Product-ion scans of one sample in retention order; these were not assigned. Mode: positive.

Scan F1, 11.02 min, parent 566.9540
[158.964 = 27, 217.158 = 8, 226.873 = 7, 226.951 = 100, 227.011 = 7, 227.957 = 7, 294.939 = 23, 296.354 = 11, 331.239 = 7, 362.926 = 71, 364.888 = 7, 378.142 = 8, 419.233 = 9, 430.912 = 23, 431.914 = 15, 452.828 = 7, 496.080 = 8, 520.587 = 15, 521.345 = 7, 548.336 = 7, 548.569 = 7, 563.375 = 7, 563.433 = 7, 564.477 = 8, 564.603 = 8, 564.864 = 7, 565.277 = 7, 565.436 = 21]

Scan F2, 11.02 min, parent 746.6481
[90.975 = 6, 158.962 = 5, 184.885 = 5, 205.083 = 6, 226.954 = 13, 239.956 = 5, 243.194 = 6, 255.099 = 6, 291.188 = 5, 316.233 = 7, 333.078 = 5, 335.224 = 5, 336.922 = 6, 362.926 = 8, 387.204 = 5, 442.802 = 5, 489.356 = 9, 494.567 = 8, 523.623 = 7, 573.423 = 6, 583.785 = 6, 693.342 = 11, 709.378 = 100, 709.801 = 7, 710.382 = 42, 711.382 = 17, 743.586 = 6, 744.835 = 12]

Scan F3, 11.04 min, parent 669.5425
[158.965 = 22, 206.125 = 23, 226.953 = 100, 226.981 = 28, 228.955 = 23, 272.198 = 22, 281.211 = 21, 294.934 = 37, 311.286 = 25, 312.296 = 20, 336.924 = 26, 362.926 = 61, 384.261 = 20, 395.161 = 23, 397.685 = 22, 423.264 = 22, 430.912 = 37, 498.885 = 36, 498.952 = 22, 566.880 = 22, 587.585 = 24, 601.387 = 21, 640.452 = 25, 666.463 = 20, 667.116 = 35, 667.486 = 36, 667.719 = 23, 668.000 = 24]

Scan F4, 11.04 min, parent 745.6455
[147.083 = 9, 158.967 = 9, 226.952 = 9, 227.957 = 11, 249.113 = 10, 252.874 = 10, 277.138 = 11, 279.189 = 14, 320.857 = 11, 320.999 = 9, 388.848 = 10, 463.214 = 10, 472.914 = 11, 487.291 = 11, 489.357 = 17, 494.566 = 13, 534.217 = 10, 540.884 = 10, 582.887 = 10, 636.827 = 11, 676.890 = 10, 693.363 = 11, 709.277 = 9, 709.382 = 100, 710.401 = 10, 741.721 = 20, 742.701 = 22, 742.843 = 13]

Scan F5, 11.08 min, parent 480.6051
[158.964 = 47, 171.040 = 51, 201.054 = 51, 218.907 = 59, 241.206 = 68, 242.283 = 61, 254.281 = 55, 269.148 = 45, 326.880 = 46, 348.999 = 46, 352.895 = 61, 371.158 = 41, 400.468 = 47, 404.419 = 47, 413.206 = 44, 414.238 = 54, 436.005 = 44, 437.722 = 65, 441.297 = 54, 442.330 = 57, 448.065 = 50, 455.831 = 45, 477.276 = 55, 477.360 = 100, 479.021 = 46]

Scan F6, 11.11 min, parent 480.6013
[146.140 = 41, 158.964 = 41, 173.019 = 37, 184.170 = 37, 184.891 = 43, 216.925 = 39, 240.262 = 33, 242.894 = 41, 243.948 = 78, 255.292 = 37, 256.300 = 100, 257.305 = 41, 270.315 = 35, 276.961 = 45, 279.197 = 48, 280.895 = 37, 310.353 = 44, 345.131 = 40, 361.145 = 45, 420.332 = 59, 439.316 = 48, 440.336 = 47, 441.300 = 59, 477.300 = 42, 478.312 = 33, 478.509 = 41, 478.545 = 40, 478.720 = 36]

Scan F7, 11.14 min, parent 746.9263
[111.118 = 8, 158.964 = 9, 200.951 = 13, 226.945 = 20, 242.928 = 7, 280.209 = 8, 287.173 = 9, 320.859 = 8, 339.191 = 7, 362.921 = 7, 375.892 = 8, 376.680 = 6, 409.205 = 6, 430.912 = 7, 438.211 = 6, 456.832 = 7, 472.900 = 9, 473.924 = 7, 489.363 = 7, 494.559 = 9, 521.227 = 7, 608.896 = 6, 709.383 = 100, 710.387 = 32, 711.378 = 18, 743.523 = 6, 744.829 = 23, 745.391 = 6]

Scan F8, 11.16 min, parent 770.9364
[92.859 = 9, 122.097 = 11, 158.964 = 38, 177.113 = 10, 226.950 = 100, 284.898 = 10, 286.779 = 10, 294.938 = 9, 299.909 = 9, 328.203 = 18, 362.925 = 41, 363.935 = 11, 430.910 = 30, 438.795 = 10, 465.914 = 10, 466.219 = 9, 495.564 = 9, 498.901 = 51, 502.963 = 9, 530.758 = 12, 555.524 = 10, 559.390 = 9, 566.887 = 22, 596.783 = 9, 635.872 = 10, 702.869 = 9, 727.595 = 10, 756.757 = 10]

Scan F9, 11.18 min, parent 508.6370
[226.958 = 77, 239.080 = 67, 253.179 = 63, 256.299 = 75, 261.851 = 59, 270.270 = 64, 270.306 = 59, 282.318 = 86, 283.325 = 72, 284.331 = 58, 304.829 = 64, 306.894 = 70, 324.885 = 58, 347.783 = 61, 357.310 = 80, 371.160 = 97, 372.095 = 58, 372.170 = 63, 378.834 = 72, 386.979 = 70, 407.304 = 72, 437.234 = 59, 439.150 = 100, 449.792 = 69, 456.842 = 69, 469.362 = 70, 492.544 = 72, 507.131 = 59]

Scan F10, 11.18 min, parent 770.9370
[107.048 = 6, 142.944 = 5, 158.963 = 26, 226.951 = 100, 227.952 = 10, 244.902 = 7, 294.935 = 8, 333.233 = 6, 360.960 = 7, 362.926 = 13, 366.184 = 6, 430.918 = 47, 431.915 = 10, 442.358 = 5, 461.117 = 5, 473.055 = 5, 494.555 = 6, 498.900 = 38, 505.215 = 5, 542.499 = 7, 566.890 = 17, 566.942 = 7, 634.877 = 10, 663.077 = 6, 702.871 = 9, 751.682 = 6, 766.711 = 9, 767.810 = 5]

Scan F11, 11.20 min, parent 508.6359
[120.092 = 26, 158.963 = 24, 195.141 = 28, 225.188 = 31, 226.258 = 27, 227.961 = 26, 256.263 = 82, 256.298 = 52, 276.147 = 31, 302.176 = 22, 328.128 = 32, 338.133 = 34, 371.159 = 100, 390.176 = 27, 398.879 = 30, 398.942 = 28, 425.074 = 28, 439.151 = 30, 440.961 = 30, 441.302 = 31, 463.993 = 34, 469.331 = 30, 470.341 = 27, 479.390 = 24, 483.844 = 26, 496.784 = 29, 505.465 = 23, 505.567 = 24]

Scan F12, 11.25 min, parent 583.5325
[177.124 = 18, 226.951 = 23, 254.295 = 16, 276.231 = 15, 310.133 = 16, 312.299 = 17, 328.234 = 23, 329.245 = 46, 330.255 = 17, 355.255 = 25, 355.328 = 14, 362.923 = 20, 419.217 = 14, 430.908 = 21, 446.902 = 15, 447.913 = 26, 481.511 = 14, 503.223 = 15, 513.380 = 15, 543.483 = 16, 546.539 = 17, 553.388 = 14, 580.632 = 18, 581.372 = 100, 581.447 = 40, 581.497 = 16, 581.563 = 20, 581.642 = 15]

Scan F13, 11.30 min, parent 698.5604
[117.069 = 9, 158.963 = 13, 166.094 = 9, 226.951 = 100, 243.180 = 11, 278.201 = 8, 291.160 = 8, 294.940 = 9, 310.971 = 8, 311.292 = 16, 352.800 = 10, 362.925 = 16, 379.917 = 8, 420.893 = 8, 421.276 = 10, 427.182 = 9, 430.875 = 8, 430.916 = 37, 466.225 = 8, 498.897 = 20, 529.925 = 11, 566.888 = 55, 566.960 = 9, 632.921 = 10, 634.879 = 10, 664.374 = 10, 694.417 = 8, 697.004 = 8]

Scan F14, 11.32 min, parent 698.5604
[146.116 = 8, 158.965 = 8, 179.062 = 8, 226.953 = 100, 227.956 = 14, 242.920 = 8, 256.958 = 8, 266.291 = 10, 294.938 = 11, 307.124 = 9, 311.296 = 14, 335.185 = 8, 362.923 = 13, 362.975 = 7, 363.929 = 8, 369.257 = 10, 419.236 = 14, 430.915 = 44, 444.462 = 8, 498.903 = 32, 508.576 = 7, 566.887 = 31, 634.877 = 21, 665.463 = 11, 669.962 = 10, 690.726 = 8, 696.535 = 8, 696.666 = 12]

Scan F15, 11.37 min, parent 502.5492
[159.967 = 19, 184.886 = 38, 189.904 = 26, 200.963 = 25, 226.952 = 85, 227.955 = 61, 228.954 = 32, 263.122 = 25, 264.185 = 22, 265.964 = 20, 277.174 = 20, 310.919 = 20, 320.859 = 56, 320.890 = 35, 352.352 = 34, 362.933 = 21, 388.851 = 34, 390.873 = 26, 428.014 = 25, 437.247 = 28, 439.153 = 47, 458.818 = 24, 466.316 = 22, 500.427 = 22, 500.519 = 100, 500.596 = 30]

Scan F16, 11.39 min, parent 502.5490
[96.083 = 43, 184.889 = 48, 226.951 = 95, 227.956 = 36, 228.961 = 28, 230.907 = 32, 252.889 = 29, 266.984 = 28, 301.164 = 35, 311.938 = 43, 320.858 = 67, 326.340 = 35, 336.037 = 34, 337.242 = 34, 371.015 = 30, 371.158 = 42, 373.199 = 35, 405.328 = 32, 437.140 = 36, 437.260 = 31, 460.440 = 44, 467.335 = 32, 473.472 = 30, 499.365 = 40, 499.526 = 35, 499.589 = 31, 500.198 = 29, 500.518 = 100]

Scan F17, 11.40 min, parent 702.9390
[56.007 = 8, 147.044 = 6, 158.964 = 40, 187.153 = 7, 226.952 = 100, 231.099 = 6, 294.946 = 6, 328.201 = 7, 336.194 = 7, 362.926 = 30, 363.943 = 10, 376.438 = 7, 430.914 = 51, 498.901 = 22, 498.966 = 7, 499.933 = 6, 548.328 = 7, 566.891 = 9, 634.874 = 7, 669.484 = 7, 698.992 = 42, 699.491 = 20, 699.995 = 24, 700.415 = 12, 700.678 = 7, 700.813 = 7, 701.006 = 7, 701.392 = 18]

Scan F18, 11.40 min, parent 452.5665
[123.963 = 47, 178.985 = 40, 180.980 = 64, 184.901 = 51, 187.033 = 79, 188.981 = 40, 226.940 = 48, 228.260 = 51, 252.876 = 54, 270.982 = 55, 285.300 = 45, 315.116 = 45, 316.898 = 45, 321.074 = 40, 336.928 = 40, 342.351 = 41, 355.925 = 48, 361.332 = 40, 371.158 = 45, 372.169 = 51, 381.400 = 45, 385.179 = 36, 426.842 = 49, 449.300 = 56, 450.207 = 38, 450.250 = 100, 450.492 = 39, 450.795 = 40]

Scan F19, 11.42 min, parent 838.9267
[116.124 = 7, 152.966 = 7, 158.964 = 13, 200.952 = 14, 226.951 = 100, 235.138 = 7, 294.944 = 13, 302.912 = 7, 362.928 = 18, 363.939 = 7, 371.198 = 9, 430.916 = 27, 431.913 = 8, 432.927 = 7, 498.893 = 9, 499.917 = 8, 516.256 = 7, 566.890 = 27, 571.263 = 7, 613.526 = 8, 629.533 = 7, 634.881 = 18, 698.483 = 7, 699.014 = 7, 702.865 = 36, 770.845 = 11, 771.544 = 7, 835.575 = 9]

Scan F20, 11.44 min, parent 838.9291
[90.980 = 6, 102.132 = 7, 158.022 = 7, 158.965 = 16, 205.202 = 8, 226.952 = 100, 227.952 = 14, 235.131 = 7, 260.110 = 7, 272.270 = 7, 277.181 = 6, 279.192 = 7, 294.943 = 10, 362.928 = 34, 430.919 = 21, 431.914 = 8, 472.900 = 6, 496.932 = 6, 498.902 = 12, 513.222 = 7, 566.888 = 30, 573.557 = 8, 634.874 = 19, 647.553 = 6, 702.860 = 28, 770.850 = 19, 812.975 = 6, 838.919 = 6]

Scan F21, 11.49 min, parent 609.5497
[129.070 = 15, 135.005 = 16, 207.113 = 16, 226.956 = 32, 247.131 = 17, 268.960 = 16, 282.315 = 17, 305.247 = 24, 307.259 = 19, 327.229 = 100, 328.232 = 37, 329.240 = 42, 335.216 = 16, 336.932 = 16, 351.233 = 18, 352.231 = 18, 355.259 = 34, 356.267 = 18, 433.406 = 16, 446.892 = 16, 462.413 = 17, 473.397 = 23, 525.425 = 29, 546.599 = 16, 606.409 = 28, 607.483 = 29, 607.544 = 16, 607.673 = 18]

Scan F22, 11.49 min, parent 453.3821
[67.942 = 38, 181.946 = 38, 183.110 = 38, 187.036 = 72, 188.036 = 60, 189.041 = 51, 240.979 = 51, 242.283 = 45, 245.114 = 55, 305.104 = 39, 343.138 = 46, 371.159 = 100, 382.982 = 47, 384.717 = 42, 385.111 = 44, 387.226 = 33, 413.264 = 25, 414.261 = 33]

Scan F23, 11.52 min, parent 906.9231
[158.964 = 9, 216.943 = 6, 226.952 = 100, 291.900 = 6, 294.944 = 6, 321.151 = 7, 329.203 = 7, 340.042 = 5, 362.927 = 22, 424.456 = 6, 430.907 = 18, 441.205 = 6, 486.909 = 5, 498.899 = 7, 537.210 = 5, 538.262 = 9, 557.868 = 6, 566.879 = 11, 608.321 = 6, 617.142 = 5, 631.275 = 7, 634.871 = 11, 635.892 = 10, 702.862 = 12, 765.702 = 6, 770.845 = 15, 903.558 = 14, 903.780 = 6]

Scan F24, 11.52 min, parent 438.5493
[141.161 = 58, 146.981 = 49, 167.008 = 69, 186.891 = 51, 189.137 = 67, 301.174 = 100, 322.347 = 68, 336.923 = 61, 361.944 = 86, 369.088 = 50, 371.167 = 68, 371.217 = 67, 372.164 = 63, 436.369 = 49, 436.980 = 58]

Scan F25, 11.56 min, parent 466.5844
[132.985 = 44, 158.970 = 100, 188.003 = 70, 204.109 = 43, 215.255 = 52, 227.954 = 51, 242.284 = 93, 261.060 = 42, 262.138 = 43, 338.807 = 48, 361.259 = 58, 362.931 = 42, 430.913 = 37, 436.377 = 50, 457.318 = 52, 463.785 = 55, 464.515 = 36]

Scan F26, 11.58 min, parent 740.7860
[158.966 = 16, 197.117 = 17, 200.955 = 15, 216.920 = 17, 226.950 = 56, 226.974 = 20, 250.877 = 17, 258.280 = 21, 263.121 = 15, 301.210 = 17, 335.122 = 21, 336.233 = 16, 362.921 = 17, 430.918 = 23, 433.113 = 17, 433.370 = 17, 494.586 = 16, 495.562 = 18, 498.889 = 16, 604.881 = 16, 606.933 = 16, 628.395 = 19, 700.951 = 16, 714.358 = 16, 737.499 = 23, 737.863 = 17, 738.505 = 19, 738.694 = 100]

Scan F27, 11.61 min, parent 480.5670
[102.087 = 49, 173.017 = 58, 226.949 = 61, 228.235 = 100, 234.195 = 57, 242.923 = 57, 243.289 = 56, 243.938 = 60, 245.061 = 75, 254.281 = 42, 256.258 = 42, 257.271 = 94, 270.305 = 43, 272.099 = 52, 276.935 = 52, 284.308 = 82, 323.209 = 45, 328.344 = 53, 378.176 = 47, 439.334 = 61, 441.294 = 61, 443.405 = 60, 447.104 = 49, 477.488 = 42, 478.489 = 49, 478.537 = 92]

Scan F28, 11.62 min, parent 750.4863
[146.123 = 10, 215.139 = 9, 223.924 = 8, 226.952 = 16, 231.090 = 9, 294.934 = 8, 336.350 = 8, 362.938 = 18, 429.377 = 8, 447.905 = 11, 450.907 = 9, 489.811 = 8, 522.640 = 9, 601.123 = 9, 613.362 = 12, 613.505 = 10, 680.566 = 8, 692.829 = 10, 702.879 = 9, 709.380 = 100, 709.478 = 9, 710.380 = 17, 711.380 = 47, 712.378 = 13, 713.379 = 9, 746.835 = 25, 747.842 = 12, 748.850 = 15]

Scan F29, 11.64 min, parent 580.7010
[226.949 = 7, 282.314 = 5, 327.228 = 100, 327.271 = 5, 328.233 = 12, 328.268 = 5, 329.245 = 8, 379.912 = 5, 578.584 = 6]

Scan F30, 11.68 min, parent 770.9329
[90.982 = 6, 158.963 = 23, 224.880 = 7, 226.951 = 100, 265.956 = 7, 345.320 = 8, 362.924 = 21, 362.989 = 7, 385.224 = 6, 409.230 = 9, 417.021 = 7, 430.914 = 34, 431.922 = 10, 473.078 = 6, 498.902 = 38, 499.909 = 9, 515.138 = 7, 546.064 = 6, 547.455 = 6, 551.424 = 6, 553.421 = 6, 557.365 = 6, 566.888 = 35, 629.506 = 6, 634.876 = 9, 702.871 = 9, 767.726 = 14, 768.275 = 6]

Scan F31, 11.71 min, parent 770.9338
[90.977 = 12, 140.085 = 11, 158.966 = 21, 217.785 = 9, 226.951 = 100, 227.956 = 14, 229.955 = 9, 266.103 = 9, 279.188 = 9, 294.936 = 18, 308.052 = 10, 362.923 = 51, 430.912 = 66, 431.916 = 16, 451.203 = 11, 496.954 = 11, 498.902 = 41, 563.130 = 9, 566.884 = 41, 568.892 = 16, 634.881 = 40, 702.872 = 9, 762.749 = 9, 766.740 = 10, 767.742 = 19, 768.011 = 9, 768.563 = 9, 768.727 = 22]

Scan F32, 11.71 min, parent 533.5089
[130.116 = 19, 133.100 = 21, 155.064 = 17, 158.961 = 37, 171.117 = 18, 196.129 = 18, 198.138 = 17, 200.960 = 18, 226.866 = 18, 226.952 = 100, 256.267 = 21, 272.746 = 18, 284.293 = 29, 298.966 = 17, 308.314 = 17, 330.121 = 17, 335.143 = 20, 336.354 = 17, 378.320 = 17, 386.292 = 17, 430.901 = 22, 444.373 = 26, 453.798 = 17, 496.931 = 22, 530.541 = 19, 531.378 = 35, 531.427 = 29, 531.570 = 24]

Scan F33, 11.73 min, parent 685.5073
[112.122 = 36, 132.983 = 36, 158.965 = 32, 173.150 = 34, 190.058 = 36, 213.127 = 40, 225.012 = 37, 226.951 = 100, 227.145 = 36, 243.125 = 44, 294.217 = 32, 313.210 = 33, 321.865 = 34, 350.871 = 39, 352.221 = 32, 357.288 = 33, 363.935 = 36, 412.312 = 37, 427.318 = 35, 431.094 = 36, 522.595 = 36, 605.777 = 46, 639.617 = 35, 682.547 = 41, 682.639 = 34, 683.427 = 72, 683.548 = 35, 683.643 = 37]

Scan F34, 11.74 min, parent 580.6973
[226.950 = 5, 327.228 = 100, 327.318 = 7, 328.229 = 9, 329.243 = 7]

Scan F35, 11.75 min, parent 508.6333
[141.168 = 37, 191.173 = 32, 193.087 = 35, 226.946 = 40, 242.288 = 35, 254.282 = 30, 256.302 = 39, 257.309 = 36, 269.153 = 31, 270.303 = 33, 276.756 = 30, 306.318 = 31, 356.382 = 31, 364.359 = 33, 366.086 = 39, 439.146 = 38, 447.820 = 31, 464.512 = 26, 468.513 = 36, 468.991 = 31, 469.323 = 31, 505.609 = 30, 506.337 = 27, 506.529 = 100]

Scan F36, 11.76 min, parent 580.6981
[137.096 = 4, 184.900 = 5, 226.947 = 5, 327.228 = 100, 328.231 = 26, 362.925 = 7]

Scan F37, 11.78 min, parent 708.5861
[158.962 = 8, 226.951 = 22, 268.941 = 4, 363.168 = 6, 371.158 = 6, 439.203 = 33, 439.863 = 5, 440.202 = 20, 493.150 = 4, 495.265 = 100, 496.270 = 27, 551.325 = 50, 552.332 = 20, 553.337 = 5, 607.301 = 4, 607.390 = 9, 608.395 = 6, 663.452 = 79, 664.458 = 29, 665.457 = 11, 666.448 = 5, 689.471 = 5, 704.697 = 7, 705.477 = 5, 705.564 = 4, 705.716 = 5, 706.484 = 4, 706.717 = 10]

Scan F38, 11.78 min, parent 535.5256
[157.100 = 12, 158.964 = 13, 159.127 = 13, 174.136 = 12, 177.169 = 10, 183.135 = 11, 226.950 = 18, 245.230 = 10, 263.231 = 20, 264.243 = 10, 282.319 = 13, 284.298 = 14, 290.274 = 10, 294.944 = 11, 318.788 = 11, 328.914 = 12, 402.799 = 12, 448.359 = 12, 495.282 = 12, 512.527 = 14, 524.543 = 12, 527.468 = 13, 532.551 = 13, 532.792 = 12, 532.872 = 15, 533.453 = 100, 533.531 = 17, 533.567 = 29]

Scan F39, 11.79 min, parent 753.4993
[116.002 = 6, 116.932 = 7, 226.950 = 21, 243.944 = 7, 291.187 = 6, 320.164 = 7, 362.922 = 13, 378.903 = 6, 384.701 = 7, 430.916 = 14, 488.812 = 7, 515.889 = 6, 546.874 = 6, 646.616 = 6, 685.435 = 100, 686.438 = 61, 687.437 = 16, 709.385 = 36, 709.468 = 9, 710.384 = 20, 711.197 = 6, 711.255 = 8, 711.377 = 27, 711.455 = 9, 712.378 = 7, 749.535 = 6, 750.507 = 11, 750.569 = 10]

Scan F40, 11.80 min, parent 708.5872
[158.964 = 5, 226.950 = 4, 383.140 = 6, 439.204 = 26, 440.206 = 9, 441.204 = 5, 495.265 = 100, 496.271 = 34, 497.272 = 8, 551.329 = 46, 552.329 = 20, 553.331 = 5, 607.388 = 18, 608.393 = 4, 663.453 = 56, 664.455 = 31, 665.461 = 9, 705.703 = 6]

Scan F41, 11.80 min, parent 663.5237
[158.014 = 10, 158.963 = 25, 217.119 = 12, 221.113 = 10, 226.951 = 22, 282.312 = 10, 327.077 = 29, 362.929 = 23, 383.138 = 31, 383.236 = 11, 384.134 = 10, 430.917 = 14, 439.203 = 79, 440.206 = 24, 452.527 = 13, 495.265 = 100, 496.269 = 49, 497.271 = 18, 498.898 = 11, 545.930 = 10, 551.326 = 34, 552.328 = 12, 597.539 = 17, 607.387 = 35, 608.403 = 12, 632.311 = 12, 661.461 = 20, 663.528 = 10]

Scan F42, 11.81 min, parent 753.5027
[86.097 = 4, 158.965 = 10, 226.952 = 6, 235.131 = 5, 291.160 = 4, 382.344 = 4, 385.885 = 5, 479.308 = 4, 621.515 = 5, 646.960 = 5, 679.575 = 4, 685.435 = 100, 686.438 = 48, 686.627 = 4, 687.438 = 12, 693.350 = 5, 695.333 = 4, 709.376 = 31, 710.382 = 17, 710.619 = 4, 711.382 = 23, 712.387 = 8, 713.401 = 7]

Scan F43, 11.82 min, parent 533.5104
[122.924 = 18, 132.983 = 16, 158.962 = 38, 195.183 = 19, 198.015 = 18, 213.182 = 18, 221.134 = 16, 226.950 = 100, 241.864 = 16, 267.198 = 19, 300.914 = 19, 300.955 = 17, 303.144 = 19, 331.218 = 18, 340.358 = 15, 359.726 = 24, 362.922 = 15, 368.672 = 16, 426.792 = 17, 430.921 = 30, 431.921 = 15, 444.361 = 21, 466.873 = 16, 530.451 = 67, 530.572 = 16, 531.356 = 20, 531.393 = 19, 533.518 = 28]

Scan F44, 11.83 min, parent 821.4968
[156.143 = 6, 160.115 = 5, 161.108 = 12, 164.144 = 7, 188.104 = 5, 226.953 = 21, 226.987 = 6, 230.009 = 5, 263.119 = 6, 317.217 = 6, 389.400 = 5, 430.922 = 5, 431.264 = 5, 465.303 = 5, 488.338 = 6, 498.887 = 6, 568.394 = 5, 583.866 = 5, 671.075 = 5, 685.436 = 100, 685.533 = 7, 686.440 = 41, 687.443 = 23, 727.437 = 5, 739.010 = 5, 757.521 = 6, 818.570 = 5, 819.650 = 9]

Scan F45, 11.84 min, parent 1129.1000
[226.950 = 14, 227.950 = 5, 254.893 = 5, 285.071 = 5, 311.182 = 5, 344.264 = 5, 354.889 = 4, 379.904 = 5, 425.105 = 5, 430.916 = 11, 431.921 = 4, 432.931 = 5, 443.934 = 5, 462.848 = 4, 466.534 = 100, 467.537 = 35, 468.454 = 6, 468.535 = 10, 469.298 = 4, 469.545 = 7, 537.903 = 4, 541.004 = 4, 566.888 = 10, 634.881 = 5, 663.458 = 4, 813.793 = 5, 995.693 = 4, 1058.810 = 4]

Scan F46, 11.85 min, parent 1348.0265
[158.966 = 6, 226.951 = 11, 430.914 = 5, 447.909 = 5, 498.899 = 7, 547.768 = 5, 566.881 = 13, 611.108 = 5, 641.501 = 6, 641.829 = 5, 685.435 = 100, 686.439 = 44, 687.447 = 14, 687.554 = 7, 692.851 = 5, 727.467 = 5, 737.021 = 6, 752.437 = 7, 826.557 = 5, 838.879 = 5, 998.068 = 5, 1038.762 = 5, 1074.399 = 5, 1142.734 = 5, 1167.186 = 6, 1185.784 = 6, 1302.461 = 5, 1345.765 = 6]

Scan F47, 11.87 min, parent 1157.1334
[158.963 = 6, 226.952 = 25, 229.122 = 9, 242.929 = 6, 258.251 = 8, 262.054 = 6, 300.913 = 6, 334.193 = 7, 362.928 = 7, 420.876 = 6, 443.108 = 7, 455.074 = 6, 472.916 = 8, 490.425 = 6, 494.498 = 6, 494.567 = 100, 495.567 = 34, 496.571 = 6, 498.901 = 12, 524.926 = 7, 557.008 = 7, 770.844 = 6, 817.826 = 6, 923.800 = 7, 996.168 = 8, 1096.890 = 8, 1107.725 = 7, 1153.269 = 6]

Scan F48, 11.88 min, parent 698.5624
[115.114 = 9, 158.963 = 15, 189.167 = 9, 209.237 = 7, 226.951 = 100, 227.951 = 7, 241.196 = 7, 275.896 = 8, 279.191 = 7, 293.988 = 7, 311.301 = 10, 335.179 = 9, 362.926 = 19, 365.309 = 7, 425.132 = 8, 430.911 = 34, 498.900 = 12, 512.428 = 7, 527.402 = 9, 566.890 = 19, 566.966 = 9, 614.870 = 7, 621.113 = 8, 634.881 = 21, 660.515 = 7, 669.070 = 8, 691.567 = 7, 695.565 = 7]

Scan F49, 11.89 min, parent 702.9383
[158.963 = 28, 226.951 = 59, 294.940 = 10, 301.172 = 4, 362.927 = 36, 364.925 = 5, 430.914 = 100, 431.921 = 6, 432.921 = 8, 495.271 = 6, 498.902 = 20, 566.889 = 22, 590.385 = 4, 663.451 = 15, 665.770 = 5, 669.968 = 8, 685.430 = 6, 698.984 = 5, 699.501 = 12, 700.566 = 5, 701.410 = 21]

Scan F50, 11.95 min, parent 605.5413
[149.097 = 21, 158.959 = 22, 163.150 = 25, 197.975 = 22, 200.952 = 21, 237.256 = 29, 282.312 = 33, 307.318 = 29, 309.173 = 22, 313.985 = 23, 320.855 = 21, 327.228 = 100, 328.236 = 21, 329.233 = 26, 330.254 = 43, 362.921 = 38, 371.158 = 32, 420.872 = 21, 437.238 = 22, 506.558 = 23, 521.608 = 23, 556.581 = 22, 569.855 = 32, 570.335 = 23, 571.347 = 21, 588.689 = 21, 603.410 = 85, 603.496 = 40]

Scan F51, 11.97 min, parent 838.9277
[66.942 = 8, 158.963 = 17, 173.056 = 7, 173.079 = 10, 176.130 = 7, 184.884 = 7, 207.113 = 9, 226.184 = 7, 226.952 = 100, 227.955 = 10, 235.131 = 8, 253.044 = 7, 291.204 = 7, 294.941 = 15, 345.239 = 7, 362.927 = 19, 420.257 = 7, 430.918 = 43, 441.288 = 8, 498.908 = 16, 566.891 = 44, 573.286 = 32, 574.281 = 14, 634.884 = 23, 702.861 = 24, 810.837 = 8, 835.114 = 7, 835.430 = 7]

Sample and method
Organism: Cyanobacteria
MS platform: maXis
Preparation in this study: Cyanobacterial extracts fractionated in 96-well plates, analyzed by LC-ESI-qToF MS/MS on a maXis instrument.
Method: LC-ESI-qToF MS/MS, maXis
Data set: Cyanobacteria
MassIVE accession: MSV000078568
